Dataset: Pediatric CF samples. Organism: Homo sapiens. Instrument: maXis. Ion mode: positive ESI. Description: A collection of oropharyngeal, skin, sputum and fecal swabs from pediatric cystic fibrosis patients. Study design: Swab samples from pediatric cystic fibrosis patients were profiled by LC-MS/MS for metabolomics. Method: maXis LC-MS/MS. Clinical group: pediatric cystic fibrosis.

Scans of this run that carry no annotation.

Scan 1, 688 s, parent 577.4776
Top (50-100%): [227.2014 577.4808 575.4620]
High (20-50%): [228.2041 319.2255 365.1321]
Mid (5-20%): [337.1031 291.1892 261.1058 321.2391]

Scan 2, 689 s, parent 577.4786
Top (50-100%): [227.1993]
High (20-50%): [575.4622 577.4771 337.1050]
Mid (5-20%): [338.1046 183.1012 147.1171 575.3850 261.1154 321.2373]

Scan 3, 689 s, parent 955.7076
Top (50-100%): [233.1738 955.7145 291.2148 231.1564 157.1242 953.6905]
High (20-50%): [99.0802 175.1351 425.3103 349.2575]

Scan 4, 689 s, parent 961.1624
Top (50-100%): [961.1625 958.1932]
High (20-50%): [958.6813 959.1999 157.1212 679.4651 233.1733 273.1866 115.0767 244.1634]

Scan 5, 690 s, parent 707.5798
Top (50-100%): [707.5793 365.1339]
High (20-50%): [227.1991]
Mid (5-20%): [309.2811 366.1407 367.1402]
Low (0-5%): [261.1077 705.4922 311.2915 228.2034]

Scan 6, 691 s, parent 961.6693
Top (50-100%): [961.6646 959.6755 958.6915 959.1884]
High (20-50%): [960.1618 958.1874 175.1346 117.0907 679.4672 157.1203]

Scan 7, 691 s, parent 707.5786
Top (50-100%): [707.5791 365.1339]
High (20-50%): [227.1987]
Mid (5-20%): [366.1392 311.2868 310.2794]
Low (0-5%): [312.3014 158.9637 705.5220 133.0846]

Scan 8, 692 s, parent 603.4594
Top (50-100%): [319.1863]
High (20-50%): [603.4594]
Mid (5-20%): [365.1377 601.4755 320.1857 321.1829 177.1266]
Low (0-5%): [255.2290 321.2374 343.4076]

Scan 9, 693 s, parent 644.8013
Top (50-100%): [175.1327 117.0895 389.2486 447.2896 505.3321 563.3696]
High (20-50%): [233.1731 157.1225 621.4130 331.2112]

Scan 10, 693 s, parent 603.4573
Top (50-100%): [319.1858]
High (20-50%): [320.1877 365.1331 603.4527]
Mid (5-20%): [601.4470 255.2298 227.1974 321.1975 317.1745 289.1350]

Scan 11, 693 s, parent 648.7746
Top (50-100%): [337.1035]
Mid (5-20%): [338.1087 648.7739 447.2905 505.3337 563.3716 389.2498 175.1334 506.3384]
Low (0-5%): [621.4209]

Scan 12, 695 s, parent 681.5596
Top (50-100%): [365.1346 681.5623]
High (20-50%): [337.1035 366.1384]
Mid (5-20%): [338.1087 284.2657 401.2287 679.5524 283.2610]
Low (0-5%): [367.1390]
